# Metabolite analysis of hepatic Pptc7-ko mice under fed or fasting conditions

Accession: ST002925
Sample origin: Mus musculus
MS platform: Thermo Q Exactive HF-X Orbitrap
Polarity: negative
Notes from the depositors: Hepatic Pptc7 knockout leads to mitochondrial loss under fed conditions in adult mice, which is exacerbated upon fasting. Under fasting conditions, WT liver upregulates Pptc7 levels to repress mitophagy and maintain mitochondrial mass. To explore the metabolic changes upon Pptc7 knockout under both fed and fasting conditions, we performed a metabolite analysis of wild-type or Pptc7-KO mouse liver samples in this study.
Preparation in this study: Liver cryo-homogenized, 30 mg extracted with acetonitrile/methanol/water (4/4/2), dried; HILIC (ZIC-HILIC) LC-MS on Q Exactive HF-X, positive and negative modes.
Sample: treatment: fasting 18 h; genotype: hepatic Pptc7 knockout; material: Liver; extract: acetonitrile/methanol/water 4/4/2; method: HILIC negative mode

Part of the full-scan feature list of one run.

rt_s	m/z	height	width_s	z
657	372.051	7.0e5	4	-
658	345.637	5.4e6	4	1
658	346.468	4.7e6	3	-
658	445.980	3.8e6	6	1
658	78.958	3.5e6	4	-
658	368.037	1.3e6	5	-
658	211.001	8.0e5	4	-
658	554.136	2.3e6	4	1
658	343.021	2.0e6	4	-
658	120.970	1.5e6	2	-
659	621.037	4.4e6	3	1
659	134.046	3.3e6	8	1
659	135.029	2.7e6	15	-
659	687.050	9.9e5	5	-
659	523.957	9.3e5	6	-
659	758.128	7.7e5	2	-
659	342.557	6.2e5	4	-
659	417.016	6.0e5	3	-
660	175.035	3.7e6	3	-
660	287.136	2.6e6	3	-
660	310.015	2.1e6	3	2
660	520.021	2.0e6	6	-
660	402.994	9.5e5	3	-
660	208.028	9.2e5	5	-
660	215.114	8.5e5	3	-
660	235.039	8.2e5	3	-
660	173.056	5.0e6	6	1
660	132.914	2.9e6	5	-
660	133.111	2.3e6	4	-
660	101.023	2.0e6	32	-
660	419.013	1.3e6	4	-
660	306.065	1.2e6	4	-
660	132.986	1.1e6	5	-
660	597.998	1.0e6	3	-
660	324.033	8.8e5	4	-
660	217.071	7.9e5	4	-
660	154.876	7.5e5	8	-
660	155.124	6.9e5	7	-
660	393.072	6.2e5	4	-
661	208.934	3.2e6	2	-
661	135.017	2.7e6	6	-
661	313.931	1.7e6	2	-
661	210.931	1.3e6	2	-
661	91.029	1.3e6	7	-
661	72.992	1.2e6	6	-
661	579.987	1.2e6	2	1
661	146.965	1.0e6	4	-
661	313.115	9.2e5	4	-
661	454.571	8.9e5	3	-
661	467.091	7.9e5	3	-
661	423.065	7.8e5	7	2
661	256.919	7.2e5	3	-
661	130.956	6.9e5	5	-
661	162.076	6.1e5	3	-
661	292.891	5.2e6	3	-
661	272.883	4.5e6	4	-
661	116.927	4.2e6	4	-
661	292.946	4.0e6	5	-
661	304.115	2.9e6	5	-
661	336.898	2.8e6	4	1
661	343.091	2.7e6	4	1
661	297.064	2.6e6	4	-
661	370.868	2.5e6	3	-
661	131.082	2.0e6	2	-
661	134.894	1.9e6	5	-
661	392.113	1.7e6	4	-
661	314.965	1.4e6	6	-
661	202.071	1.4e6	6	-
661	264.109	1.3e6	4	-
661	116.024	1.2e6	10	-
661	293.891	1.0e6	3	-
661	273.883	9.3e5	4	-
661	322.060	8.7e5	4	-
661	335.902	7.1e5	4	-
661	294.888	7.0e5	3	-
661	401.015	6.2e5	3	-
661	274.880	6.1e5	4	-
661	365.120	6.1e5	3	-
661	372.865	5.7e5	2	-
661	313.969	5.5e5	3	-
662	195.905	5.0e6	4	1
662	236.987	5.0e6	5	-
662	233.924	3.5e6	5	1
662	449.065	2.6e6	2	-
662	234.921	2.2e6	6	-
662	183.006	2.1e6	3	-
662	192.911	1.4e6	5	-
662	196.903	1.3e6	5	-
662	235.991	1.2e6	5	-
662	116.982	1.1e6	6	-
662	133.114	9.7e5	3	-
662	136.891	6.9e5	4	-
662	226.518	6.5e5	3	-
662	174.051	5.8e5	4	-
662	176.933	3.7e6	2	-
662	175.936	2.9e6	2	-
662	97.958	2.5e6	4	-
662	348.902	2.1e6	3	1
662	79.956	2.0e6	4	-
662	260.983	1.9e6	3	-
662	444.023	1.4e6	4	-
662	178.962	1.2e6	3	-
662	271.925	8.7e5	2	-
662	324.093	7.9e5	4	-
662	135.970	7.8e5	7	-
662	272.921	7.6e5	3	-
662	156.926	7.3e5	2	-
662	158.938	6.9e5	5	-
663	332.110	4.2e6	3	1
663	88.987	3.1e6	3	-
663	254.911	2.6e6	3	-
663	253.914	2.4e6	4	1
663	330.892	2.1e6	4	1
663	334.026	2.0e6	7	-
663	322.044	1.8e6	4	-
663	495.101	1.4e6	3	1
663	420.108	1.4e6	4	1
663	262.039	1.2e6	4	-
663	430.077	1.0e6	2	-
663	318.119	7.7e5	3	-
663	278.034	6.4e5	3	-
664	317.099	4.0e6	4	1
664	259.987	2.0e6	4	-
664	194.927	1.9e6	3	-
664	197.986	9.1e5	4	-
664	412.003	8.4e5	3	-
664	267.027	7.9e5	3	-
664	215.996	5.5e5	5	-
664	280.011	3.4e6	4	-
664	96.977	1.6e6	4	-
664	216.909	1.6e6	3	-
664	351.105	1.5e6	4	-
664	258.029	1.1e6	4	-
664	312.881	6.3e5	3	-
665	160.022	3.3e6	4	-
665	272.055	1.9e6	3	-
665	536.068	1.3e6	4	-
665	159.567	9.3e5	5	-
665	160.556	8.8e5	5	-
665	294.038	1.4e6	3	-
665	303.083	1.1e6	5	-
665	256.091	9.8e5	6	-
665	301.993	6.7e5	4	-
666	298.069	2.0e6	3	-
666	214.048	1.4e6	4	-
666	198.017	1.3e6	7	-
666	157.061	1.1e6	5	-
666	159.029	8.0e5	12	-
666	469.549	7.3e5	7	2
666	132.079	6.8e5	3	-
666	264.035	6.5e5	6	-
666	85.003	6.4e5	34	-
666	348.053	5.4e5	6	-
666	335.157	4.7e6	3	1
666	114.055	4.0e6	4	-
666	357.139	3.1e6	3	-
666	332.171	2.4e6	4	1
666	349.184	2.3e6	3	-
666	321.130	1.9e6	4	-
666	220.028	1.9e6	6	-
666	202.017	1.6e6	5	-
666	322.114	1.4e6	5	-
666	96.044	1.4e6	5	-
666	160.664	1.2e6	4	-
666	175.085	1.1e6	4	-
666	365.094	1.1e6	4	-
666	159.458	1.0e6	3	-
666	371.165	9.1e5	2	-
666	359.076	8.6e5	4	-
666	129.055	7.7e5	6	-
666	159.129	6.8e5	3	-
667	271.057	3.7e6	4	-
667	159.564	2.2e6	4	-
667	160.559	2.1e6	4	-
667	143.034	1.8e6	4	-
667	223.057	9.6e5	4	-
667	161.103	9.2e5	4	-
667	237.084	6.0e5	4	-
667	274.104	5.6e5	6	-
667	203.067	3.3e6	4	-
667	189.076	2.6e6	4	-
667	185.056	1.2e6	4	-
667	171.040	1.1e6	6	-
667	242.064	7.3e5	6	-
667	557.080	5.9e5	4	-
668	117.018	4.9e6	16	-
668	78.958	2.0e6	2	-
668	506.079	1.7e6	3	-
668	302.161	9.1e5	4	-
668	159.065	9.0e5	5	-
668	203.092	7.4e5	4	-
668	484.097	6.5e5	3	-
668	288.181	5.5e5	3	-
668	322.652	2.2e6	3	-
668	323.399	1.2e6	4	-
668	113.936	9.1e5	2	-
668	323.411	8.0e5	3	-
669	588.075	4.4e6	3	1
669	345.010	2.9e6	3	-
669	405.031	1.4e6	3	-
